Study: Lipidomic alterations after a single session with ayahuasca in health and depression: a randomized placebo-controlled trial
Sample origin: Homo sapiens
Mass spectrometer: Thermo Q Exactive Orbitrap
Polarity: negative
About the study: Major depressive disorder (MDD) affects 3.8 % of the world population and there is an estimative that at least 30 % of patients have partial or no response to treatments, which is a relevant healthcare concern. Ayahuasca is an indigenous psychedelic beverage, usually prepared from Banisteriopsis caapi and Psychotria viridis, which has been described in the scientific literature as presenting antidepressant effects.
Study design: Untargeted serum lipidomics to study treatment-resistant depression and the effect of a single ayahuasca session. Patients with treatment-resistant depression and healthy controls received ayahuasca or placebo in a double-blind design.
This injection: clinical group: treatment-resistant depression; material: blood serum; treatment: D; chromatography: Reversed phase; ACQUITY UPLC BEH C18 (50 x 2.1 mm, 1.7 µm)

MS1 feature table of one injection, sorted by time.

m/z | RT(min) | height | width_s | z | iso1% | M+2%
141.0617 | 5.93 | 1.4e5 | 17 | - | - | -
286.9508 | 5.93 | 9.4e4 | 3 | - | - | -
492.2465 | 5.94 | 9.7e4 | 15 | - | - | -
216.9943 | 5.96 | 3.1e5 | 13 | - | - | -
141.0225 | 5.96 | 2.8e5 | 27 | - | - | -
469.8851 | 5.97 | 1.5e5 | 76 | - | - | -
270.8985 | 5.97 | 1.3e5 | 39 | - | - | -
136.8629 | 5.97 | 9.6e4 | 13 | - | - | -
225.1132 | 5.98 | 1.1e5 | 12 | - | - | -
318.0365 | 5.98 | 9.8e4 | 31 | - | - | -
345.1554 | 5.98 | 9.3e4 | 36 | - | - | -
415.3062 | 5.99 | 2.3e5 | 12 | - | - | -
407.2819 | 5.99 | 1.0e5 | 22 | - | - | -
229.1442 | 5.99 | 9.6e4 | 58 | - | - | -
309.2798 | 6.03 | 3.0e5 | 7 | - | - | -
344.9988 | 6.03 | 1.4e5 | 29 | - | - | -
141.0248 | 6.03 | 1.3e5 | 10 | - | - | -
141.0628 | 6.03 | 1.2e5 | 14 | - | - | -
127.0764 | 6.04 | 9.7e4 | 28 | - | - | -
217.0134 | 6.06 | 3.1e5 | 5 | - | - | -
219.9990 | 6.06 | 1.0e5 | 99 | - | - | -
216.9178 | 6.10 | 1.5e5 | 32 | - | - | -
237.9505 | 6.10 | 1.1e5 | 38 | - | - | -
171.0662 | 6.10 | 9.5e4 | 13 | - | - | -
543.2291 | 6.11 | 1.0e5 | 27 | - | - | -
334.9926 | 6.11 | 9.5e4 | 21 | - | - | -
216.9887 | 6.13 | 1.6e5 | 21 | - | - | -
243.9530 | 6.13 | 1.2e5 | 70 | - | - | -
246.9942 | 6.13 | 9.5e4 | 24 | - | - | -
217.0872 | 6.14 | 1.6e5 | 14 | - | - | -
229.1078 | 6.14 | 9.4e4 | 25 | - | - | -
301.1293 | 6.14 | 9.4e4 | 27 | - | - | -
480.3092 | 6.15 | 2.8e5 | 8 | 1 | 47 | -
331.1760 | 6.15 | 9.8e4 | 12 | - | - | -
233.9784 | 6.16 | 1.1e5 | 19 | - | - | -
625.2367 | 6.17 | 9.4e4 | 4 | - | - | -
148.9700 | 6.19 | 3.5e5 | 116 | - | - | -
230.9344 | 6.21 | 9.5e4 | 12 | - | - | -
209.0043 | 6.22 | 1.3e5 | 12 | - | - | -
547.3112 | 6.23 | 1.1e5 | 14 | - | - | -
186.1135 | 6.25 | 1.1e5 | 66 | - | - | -
146.9719 | 6.26 | 2.0e5 | 115 | - | - | -
604.3617 | 6.26 | 2.0e5 | 12 | - | - | -
171.0200 | 6.26 | 1.0e5 | 10 | - | - | -
237.9504 | 6.27 | 9.4e4 | 34 | - | - | -
141.0222 | 6.29 | 2.5e5 | 27 | - | - | -
372.8654 | 6.29 | 9.5e4 | 26 | - | - | -
442.8662 | 6.31 | 1.3e5 | 8 | - | - | -
403.3064 | 6.34 | 4.9e5 | 7 | 1 | 23 | -
217.0896 | 6.34 | 1.7e5 | 8 | - | - | -
465.3349 | 6.37 | 1.2e5 | 9 | - | - | -
391.3054 | 6.37 | 9.4e4 | 14 | - | - | -
216.9918 | 6.39 | 3.7e5 | 87 | - | - | -
146.9603 | 6.39 | 1.8e5 | 40 | - | - | -
474.8535 | 6.39 | 9.7e4 | 56 | - | - | -
543.2293 | 6.39 | 9.6e4 | 12 | - | - | -
636.3487 | 6.40 | 1.6e5 | 8 | - | - | -
216.9188 | 6.40 | 1.5e5 | 24 | - | - | -
140.9722 | 6.40 | 1.3e5 | 27 | - | - | -
216.9887 | 6.44 | 1.3e5 | 6 | - | - | -
257.1030 | 6.44 | 9.8e4 | 35 | - | - | -
136.8630 | 6.46 | 9.3e4 | 21 | - | - | -
141.0111 | 6.47 | 2.7e5 | 43 | - | - | -
412.8737 | 6.47 | 9.6e4 | 7 | - | - | -
233.9783 | 6.48 | 1.2e5 | 20 | - | - | -
372.8650 | 6.48 | 9.7e4 | 9 | - | - | -
391.3154 | 6.50 | 9.7e4 | 8 | - | - | -
245.1030 | 6.50 | 9.5e4 | 11 | - | - | -
141.0224 | 6.51 | 2.6e5 | 32 | - | - | -
355.9776 | 6.52 | 4.7e5 | 115 | - | - | -
146.9605 | 6.53 | 1.6e5 | 26 | - | - | -
417.3222 | 6.53 | 9.8e4 | 16 | - | - | -
176.9809 | 6.55 | 1.1e5 | 57 | - | - | -
141.0614 | 6.57 | 1.3e5 | 40 | - | - | -
580.3619 | 6.61 | 1.9e5 | 10 | 1 | 34 | -
364.9279 | 6.62 | 1.1e5 | 109 | - | - | -
311.2955 | 6.63 | 1.3e5 | 12 | - | - | -
318.0367 | 6.63 | 1.1e5 | 30 | - | - | -
271.2280 | 6.63 | 9.9e4 | 11 | - | - | -
230.0280 | 6.64 | 1.0e5 | 107 | - | - | -
146.9602 | 6.67 | 1.8e5 | 18 | - | - | -
442.8663 | 6.67 | 1.4e5 | 22 | - | - | -
173.1182 | 6.68 | 1.2e5 | 136 | - | - | -
396.9827 | 6.69 | 1.2e5 | 11 | - | - | -
407.2650 | 6.70 | 1.1e5 | 56 | - | - | -
217.0138 | 6.76 | 3.2e5 | 12 | - | - | -
352.9487 | 6.76 | 9.6e4 | 50 | - | - | -
217.0873 | 6.77 | 1.6e5 | 43 | - | - | -
301.0106 | 6.79 | 1.1e5 | 49 | - | - | -
408.8695 | 6.79 | 1.0e5 | 17 | - | - | -
241.1807 | 6.81 | 1.1e5 | 84 | - | - | -
286.9508 | 6.81 | 1.0e5 | 53 | - | - | -
373.8973 | 6.82 | 2.2e5 | 118 | - | - | -
146.9600 | 6.82 | 1.9e5 | 20 | - | - | -
391.3055 | 6.82 | 9.6e4 | 9 | - | - | -
216.9920 | 6.83 | 3.6e5 | 76 | - | - | -
141.0112 | 6.83 | 2.8e5 | 25 | - | - | -
457.9981 | 6.85 | 1.1e5 | 46 | - | - | -
276.9429 | 6.85 | 1.1e5 | 43 | - | - | -
225.1132 | 6.85 | 9.9e4 | 26 | - | - | -
